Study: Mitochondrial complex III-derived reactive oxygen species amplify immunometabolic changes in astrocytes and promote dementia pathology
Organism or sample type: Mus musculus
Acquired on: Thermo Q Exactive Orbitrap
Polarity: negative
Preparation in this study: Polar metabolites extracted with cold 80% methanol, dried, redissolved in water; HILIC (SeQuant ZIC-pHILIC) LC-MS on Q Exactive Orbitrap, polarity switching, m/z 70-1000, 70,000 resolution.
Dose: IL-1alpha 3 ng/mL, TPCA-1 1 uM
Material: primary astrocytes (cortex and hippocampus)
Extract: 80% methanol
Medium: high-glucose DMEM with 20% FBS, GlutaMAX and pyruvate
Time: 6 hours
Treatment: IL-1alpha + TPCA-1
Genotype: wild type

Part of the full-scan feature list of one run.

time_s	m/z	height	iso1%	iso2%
562	405.073	7.0e4	38	-
562	345.065	6.9e4	-	-
562	447.034	6.8e4	-	-
562	321.042	6.2e4	-	-
562	279.048	6.1e4	-	-
562	97.004	5.4e4	-	-
562	399.131	5.1e4	-	-
562	235.953	4.5e4	-	-
562	339.115	4.1e4	-	-
562	463.054	3.9e4	-	-
562	161.009	3.8e4	-	-
562	361.039	3.7e4	-	-
562	260.998	3.0e4	-	-
564	238.093	1.0e5	-	-
564	181.080	7.4e4	-	-
564	181.078	6.0e4	-	-
564	487.076	5.6e4	36	-
564	405.086	5.2e4	-	-
564	133.041	3.2e4	-	-
564	181.082	3.0e4	-	-
565	132.057	2.3e5	-	-
565	106.041	2.0e5	-	-
565	173.083	9.1e4	-	-
565	148.052	7.7e4	-	-
565	177.078	7.6e4	-	-
565	120.057	7.5e4	-	-
565	133.052	6.8e4	-	-
565	134.036	5.6e4	-	-
565	136.051	5.5e4	-	-
565	163.061	5.1e4	-	-
565	150.067	4.5e4	-	-
565	122.036	3.6e4	-	-
565	121.041	3.0e4	-	-
566	181.064	7.3e4	-	-
566	181.065	6.6e4	-	-
568	365.031	1.9e5	26	15
568	272.062	1.2e5	-	-
568	208.934	7.2e4	-	-
568	181.009	3.9e4	-	-
569	116.928	2.7e5	-	-
569	245.043	1.7e5	9	32
569	170.997	1.2e5	-	-
569	194.906	1.1e5	-	-
569	239.059	6.3e4	-	-
569	209.066	5.2e4	-	-
569	146.966	4.5e4	-	-
569	286.003	3.2e4	-	-
569	455.097	3.1e4	-	-
569	210.931	3.0e4	-	-
570	175.072	3.1e4	-	-
572	260.963	6.8e4	-	-
572	178.960	4.7e4	-	-
572	201.017	4.4e4	-	-
572	174.955	2.5e4	-	-
573	238.981	8.1e4	-	-
573	201.036	3.9e4	-	-
573	463.078	3.8e4	-	-
573	381.005	3.6e4	-	-
573	165.067	3.2e4	-	-
574	164.039	1.2e5	-	-
574	368.124	1.1e5	-	-
575	181.029	1.8e5	-	-
575	278.981	4.4e4	-	-
575	252.066	3.6e4	-	-
575	397.115	3.6e4	-	-
575	302.073	3.5e4	-	-
575	85.014	2.8e4	-	-
578	141.004	2.4e5	9	-
578	223.020	2.1e5	-	-
578	343.049	9.3e4	-	-
578	403.070	9.3e4	-	-
578	403.057	9.2e4	36	-
578	153.017	7.2e4	-	-
578	305.023	6.2e4	-	-
578	359.023	6.0e4	-	-
578	171.027	4.9e4	-	-
578	425.052	4.4e4	-	-
578	260.975	4.3e4	-	-
578	342.966	3.6e4	-	-
578	365.019	2.8e4	-	-
578	337.054	2.8e4	-	-
578	101.009	2.7e4	-	-
579	261.046	3.2e5	16	15
579	258.983	6.8e4	-	-
579	370.124	6.2e4	-	-
579	231.036	5.6e4	-	-
579	260.981	5.5e4	-	-
579	223.007	3.6e4	-	-
579	283.016	3.2e4	-	-
579	485.060	3.0e4	-	-
579	142.025	2.8e4	-	-
580	178.973	1.7e5	-	-
580	275.054	8.5e4	-	-
580	201.038	5.7e4	-	-
580	179.045	5.6e4	-	-
580	278.036	4.9e4	-	-
580	359.036	3.1e4	-	-
582	179.047	1.8e5	-	-
582	321.080	1.5e5	-	-
582	261.059	1.2e5	-	-
582	344.102	9.6e4	-	-
582	143.002	3.6e4	-	-
582	179.014	2.7e4	-	-
582	159.015	2.7e4	-	-
582	139.007	2.5e4	-	-
583	480.123	5.7e4	-	-
583	360.130	4.8e4	-	-
583	171.015	4.5e4	-	-
583	436.075	4.3e4	-	-
583	119.039	4.2e4	-	-
583	307.084	3.9e4	-	-
583	427.126	3.7e4	-	-
583	326.145	3.6e4	-	-
583	179.071	3.4e4	-	-
583	385.115	2.7e4	-	-
583	120.035	2.6e4	-	-
584	458.128	2.9e5	25	-
584	215.024	1.7e5	-	-
584	463.093	1.7e5	-	-
584	285.082	1.6e5	-	-
584	187.097	1.5e5	-	-
584	244.056	1.0e5	-	-
584	549.174	7.2e4	-	-
584	367.129	7.0e4	-	-
584	282.033	6.9e4	-	-
584	293.068	6.9e4	-	-
584	215.019	6.4e4	-	-
584	540.131	5.5e4	-	-
584	132.066	5.4e4	-	-
584	119.039	5.4e4	-	-
584	215.047	5.3e4	-	-
584	149.024	5.1e4	-	-
584	211.039	4.9e4	-	-
584	217.019	4.8e4	-	-
584	217.021	4.7e4	-	-
584	462.096	4.5e4	-	-
584	348.087	4.2e4	-	-
584	222.044	4.1e4	-	-
584	173.056	3.8e4	-	-
584	414.093	3.3e4	-	-
584	215.115	3.3e4	-	-
584	148.040	3.0e4	-	-
585	179.063	1.9e5	-	-
585	274.177	6.8e4	-	-
585	360.121	5.7e4	-	-
585	133.052	4.3e4	-	-
585	454.240	3.8e4	-	-
585	156.998	3.5e4	-	-
586	179.048	1.8e5	-	-
586	221.012	3.7e4	-	-
586	176.035	3.7e4	-	-
586	150.056	3.3e4	-	-
588	308.073	4.2e4	-	-
588	78.959	3.7e4	-	-
588	407.166	3.6e4	-	-
588	150.019	3.1e4	-	-
588	197.057	3.0e4	-	-
588	127.999	2.8e4	-	-
588	338.098	2.8e4	-	-
588	188.093	2.6e4	-	-
589	497.183	5.3e4	-	-
589	178.992	3.7e4	-	-
589	381.188	3.4e4	-	-
589	171.077	2.5e4	-	-
590	203.104	1.4e5	-	-
590	318.096	1.3e5	-	-
590	319.091	1.2e5	-	-
590	253.009	9.6e4	-	-
590	217.119	8.6e4	-	-
590	197.022	6.2e4	-	-
590	460.126	5.1e4	-	-
590	325.161	3.7e4	-	-
590	168.043	3.5e4	-	-
590	349.161	3.4e4	-	-
590	169.098	3.4e4	-	-
590	91.778	3.1e4	-	-
591	573.219	3.5e5	23	-
591	436.158	2.3e5	21	-
591	171.006	1.9e5	-	-
591	212.023	1.9e5	-	-
591	189.088	1.8e5	-	-
591	753.282	1.8e5	33	-
591	830.321	8.4e4	38	-
591	141.980	7.5e4	-	-
591	239.115	5.9e4	-	-
591	655.221	5.7e4	-	-
591	79.031	4.7e4	-	-
591	220.082	4.6e4	-	-
591	428.108	4.1e4	-	-
591	171.041	4.0e4	-	-
591	257.043	4.0e4	-	-
591	715.229	3.1e4	-	-
591	101.035	2.7e4	-	-
592	496.180	2.9e5	-	-
592	161.056	1.3e5	-	-
592	346.126	7.3e4	-	-
592	644.266	7.1e4	-	-
592	119.030	6.1e4	-	-
592	119.025	4.3e4	-	-
592	341.120	4.2e4	-	-
592	101.021	4.0e4	-	-
592	143.029	3.4e4	-	-
592	239.064	2.8e4	-	-
594	121.031	8.1e4	-	-
594	328.116	7.2e4	-	-
594	267.072	6.8e4	-	-
594	145.062	5.3e4	-	-
594	401.075	4.4e4	-	-
594	242.068	4.3e4	-	-
594	231.006	4.3e4	-	-
594	387.153	4.2e4	-	-
594	139.999	4.0e4	-	-
594	209.067	3.6e4	-	-
594	168.066	3.1e4	-	-
594	149.060	2.8e4	-	-
594	284.099	2.7e4	-	-
595	131.046	2.9e5	-	-
595	311.109	1.4e5	-	-
595	115.051	4.7e4	-	-
595	116.043	3.7e4	-	-
595	156.005	3.6e4	-	-
595	85.004	3.4e4	-	-
595	150.002	2.7e4	-	-
596	245.114	2.1e5	13	-
596	119.039	5.3e4	-	-
596	113.028	3.9e4	-	-
597	212.065	2.9e5	-	-
597	354.072	2.5e5	-	-
597	283.113	8.7e4	-	-
597	469.167	8.4e4	-	-
597	272.074	7.8e4	-	-
597	119.031	5.9e4	-	-
597	212.053	5.1e4	-	-
597	114.031	4.6e4	-	-
597	166.062	4.6e4	-	-
598	179.064	2.4e5	-	-
598	211.083	1.5e5	-	-
598	342.119	6.3e4	-	-
598	290.088	5.2e4	-	-
598	227.015	4.7e4	-	-
598	283.068	4.0e4	-	-
600	132.030	2.7e5	-	-
600	135.024	1.2e5	-	-
600	179.035	7.0e4	-	-
600	162.041	5.3e4	-	-
600	200.067	3.8e4	-	-
600	122.072	3.7e4	-	-
600	215.092	3.7e4	-	-
600	145.087	3.6e4	-	-
600	216.013	3.3e4	-	-
601	375.153	2.9e5	15	-
601	316.097	1.2e5	-	-
601	457.156	6.2e4	-	-
601	330.140	5.6e4	-	-
602	307.113	1.2e5	-	-
602	307.103	4.3e4	-	-
602	247.059	3.6e4	-	-
603	189.077	7.3e4	-	-
603	153.019	4.4e4	-	-
604	139.003	2.3e5	-	-
604	411.165	2.3e5	-	-
604	259.091	2.2e5	-	-
604	140.035	2.0e5	-	-
604	391.021	2.0e5	-	-
604	155.046	1.6e5	-	-
604	179.045	1.6e5	-	-
604	106.041	1.5e5	-	-
604	162.019	1.3e5	-	-
604	271.102	1.3e5	-	-
604	121.039	1.2e5	-	-
604	154.073	9.2e4	-	-
604	345.143	9.0e4	-	-
604	221.024	8.6e4	-	-
604	178.992	8.2e4	-	-
604	118.086	7.7e4	-	-
604	250.021	6.8e4	-	-
604	173.957	5.9e4	-	-
604	281.124	4.2e4	-	-
604	163.015	3.9e4	-	-
604	292.016	3.7e4	-	-
604	196.061	3.5e4	-	-
604	255.072	3.5e4	-	-
605	319.099	3.6e5	20	-
605	355.111	1.6e5	-	-
605	635.253	9.7e4	-	-
605	127.004	8.5e4	-	-
605	350.094	7.0e4	-	-
605	414.148	6.2e4	-	-
605	329.040	6.1e4	-	-
605	328.027	5.5e4	-	-
605	380.104	5.2e4	-	-
605	289.089	5.1e4	-	-
607	322.082	3.7e5	-	-
607	111.020	3.3e5	-	-
607	83.014	3.1e5	-	-
607	460.154	2.6e5	-	-
607	137.986	2.5e5	-	-
607	230.052	2.4e5	-	-
607	295.102	2.3e5	-	-
607	203.056	2.2e5	-	-
607	200.041	2.1e5	-	-
607	170.043	2.0e5	-	-
607	99.045	2.0e5	-	-
607	309.131	1.9e5	-	-
607	228.064	1.7e5	-	-
607	107.035	1.7e5	-	-
607	237.124	1.6e5	-	-
607	305.103	1.5e5	-	-
607	216.099	1.5e5	-	-
607	269.088	1.4e5	-	-
607	558.214	1.4e5	-	-
607	127.051	1.4e5	-	-
607	466.167	1.4e5	-	-
607	88.037	1.4e5	-	-
607	176.044	1.3e5	-	-
607	258.982	1.3e5	-	-
607	191.067	1.3e5	-	-
607	555.202	1.3e5	-	-
607	74.530	1.3e5	-	-
607	205.052	1.3e5	-	-
607	202.083	1.2e5	-	-
607	136.051	1.2e5	-	-
607	260.980	1.1e5	-	-
607	123.902	1.1e5	-	-
607	566.200	1.1e5	-	-
607	244.056	1.0e5	-	-
607	252.039	1.0e5	-	-
607	81.034	9.7e4	-	-
607	157.014	9.0e4	-	-
607	401.102	8.1e4	-	-
607	417.187	7.6e4	-	-
607	274.021	6.9e4	-	-
607	93.045	6.3e4	-	-
607	342.140	5.0e4	-	-
607	503.142	4.7e4	-	-
607	295.089	3.7e4	-	-
607	476.127	3.5e4	-	-
607	88.018	2.7e4	-	-
608	73.029	3.5e5	-	-
608	99.009	2.8e5	-	-
608	97.029	2.3e5	-	-
608	217.038	2.2e5	-	-
608	156.912	1.5e5	-	-
608	236.052	1.3e5	-	-
608	89.027	1.3e5	-	-
608	262.060	9.7e4	-	-
608	261.059	8.9e4	-	-
608	158.910	7.5e4	-	-
608	202.072	7.5e4	-	-
608	296.073	6.4e4	-	-
608	318.068	6.2e4	-	-
608	430.156	6.1e4	-	-
608	88.062	6.0e4	-	-
608	132.066	5.7e4	-	-
608	182.063	5.2e4	-	-
608	216.087	3.1e4	-	-
610	253.093	6.1e4	-	-
610	231.006	4.2e4	-	-
611	95.976	3.9e5	-	-
611	154.057	3.5e5	-	-
611	298.100	1.8e5	-	-
611	115.029	1.2e5	-	-
611	282.057	1.1e5	-	-
611	549.173	1.1e5	-	-
611	145.039	9.2e4	-	-
611	118.018	9.0e4	-	-
611	166.014	6.6e4	-	-
611	437.113	6.5e4	-	-
611	169.098	6.4e4	-	-
611	258.047	3.3e4	-	-
613	144.030	3.4e5	-	-
613	170.997	2.9e5	-	-
613	300.039	2.5e5	-	-
613	342.065	1.5e5	-	-
613	374.112	1.4e5	-	-
613	211.001	1.2e5	-	-
613	184.061	1.1e5	-	-
613	86.025	1.0e5	-	-
613	278.036	8.6e4	-	-
613	365.051	8.0e4	-	-
613	216.027	6.7e4	-	-
613	86.033	6.6e4	-	-
613	103.029	5.9e4	-	-
613	199.170	4.4e4	-	-
613	138.056	4.4e4	-	-
613	156.005	3.7e4	-	-
613	119.057	3.3e4	-	-
614	123.009	2.9e5	-	-
614	133.014	2.8e5	-	-
614	161.056	2.4e5	-	-
614	179.065	2.3e5	-	-
614	205.053	1.2e5	-	-
614	291.027	1.2e5	-	-
614	182.032	1.1e5	-	-
614	324.093	1.1e5	-	-
614	127.004	1.1e5	-	-
614	223.020	9.4e4	-	-
614	103.004	9.1e4	-	-
614	276.039	9.0e4	-	-
614	187.109	8.8e4	-	-
